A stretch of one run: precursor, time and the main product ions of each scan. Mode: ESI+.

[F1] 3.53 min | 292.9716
m/z intensidade
72.0081 0.16
93.0387 0.08
105.0390 0.14
109.0736 0.07
124.9905 0.07
148.9998 0.07
154.9177 0.06
156.9672 0.07
165.0655 0.06
170.9753 0.08
189.0868 0.06
190.9432 0.06
197.0194 0.06
207.9353 0.07
219.1556 0.06
225.9448 0.09
226.1974 0.09
292.9707 1.00

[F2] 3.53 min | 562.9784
m/z intensidade
292.9715 1.00
293.9738 0.15
294.9677 0.11

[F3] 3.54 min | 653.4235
m/z intensidade
292.9737 0.01
409.2116 0.02
497.3049 0.02
499.3208 0.26
500.3237 0.07
501.3285 0.01
513.3349 0.05
514.3394 0.02
609.3984 0.02
651.4088 0.08
653.4236 1.00

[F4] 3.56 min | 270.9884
m/z intensidade
72.0076 1.00
84.9251 0.04
87.9878 0.05
105.0384 0.06
106.0542 0.08
107.0553 0.05
156.0357 0.05
165.9558 0.30
166.9611 0.17
167.9697 0.06
240.2126 0.08
256.2470 0.07
270.9899 0.06

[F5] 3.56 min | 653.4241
m/z intensidade
321.1557 0.02
497.3027 0.02
499.3215 0.33
500.3249 0.09
501.3245 0.02
513.3398 0.03
609.3987 0.02
651.4086 0.08
653.4247 1.00

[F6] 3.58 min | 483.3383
m/z intensidade
70.0283 0.14
83.0516 0.06
111.0507 0.14
116.0412 0.32
128.0790 0.09
129.0632 0.24
142.0968 0.13
156.1133 0.14
157.0623 0.09
212.1814 0.40
213.1858 0.07
226.1257 1.00
227.1292 0.16
254.1231 0.44
255.1266 0.05
272.1352 0.27
273.1388 0.05

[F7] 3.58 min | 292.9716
m/z intensidade
79.0204 0.07
81.0357 0.09
105.0405 0.10
112.9629 0.09
119.0557 0.08
131.0556 0.07
133.0738 0.12
135.0513 0.10
137.0324 0.50
147.0927 0.08
148.9990 0.11
163.0515 0.09
233.0531 0.54
234.0583 0.12
235.0641 0.07
262.0587 1.00
263.0602 0.10
278.0566 0.22

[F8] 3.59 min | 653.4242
m/z intensidade
255.1040 0.01
292.9703 0.01
321.1552 0.03
409.2157 0.02
497.3070 0.02
499.3230 0.31
500.3252 0.08
507.3244 0.02
651.4094 0.12
653.4249 1.00

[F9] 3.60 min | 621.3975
m/z intensidade
289.9297 0.02
331.9433 0.03
351.9509 0.02
393.9624 0.06
411.2638 0.03
413.9686 0.04
415.9655 0.04
455.9815 0.05
457.9787 0.02
475.9900 0.06
477.9842 0.11
493.3473 0.02
499.3209 0.13
500.3241 0.04
540.0042 0.29
541.0049 0.03
558.0153 0.09
621.3970 1.00

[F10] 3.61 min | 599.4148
m/z intensidade
80.9984 0.15
96.9964 0.17
107.0541 0.16
109.0706 0.20
121.0720 0.16
123.0509 0.19
131.0582 0.15
139.0848 0.16
145.0749 0.18
147.0912 0.28
155.0820 0.19
161.1089 0.17
163.0877 0.16
183.1156 0.49
191.0848 0.20
209.0979 0.48
223.1512 1.00
249.1682 0.35

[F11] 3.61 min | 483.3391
m/z intensidade
70.0279 0.19
83.0504 0.11
111.0494 0.12
116.0413 0.33
128.0787 0.09
129.0637 0.32
142.0962 0.19
156.1141 0.17
157.0605 0.14
175.0705 0.06
212.1826 0.46
213.1842 0.07
226.1256 1.00
227.1282 0.14
254.1219 0.45
255.1248 0.08
272.1347 0.42
481.2712 0.06

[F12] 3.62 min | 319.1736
m/z intensidade
93.0371 0.13
105.0395 0.10
107.0554 0.14
121.0734 0.14
133.0736 0.19
145.0430 0.12
161.0717 0.10
162.9507 0.28
165.0622 0.28
174.0696 0.24
178.0717 0.16
180.9621 0.16
187.0766 0.59
200.0879 0.23
209.0914 0.21
271.1092 0.11
317.1608 0.17
319.1760 1.00

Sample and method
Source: Cyanobacteria
Instrument: maXis
Method: C18 reversed phase, ESI, maXis Q-TOF
Data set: Cyanobacteria extracts and fractions - LC-MSMS
Keywords: Cyanobacteria
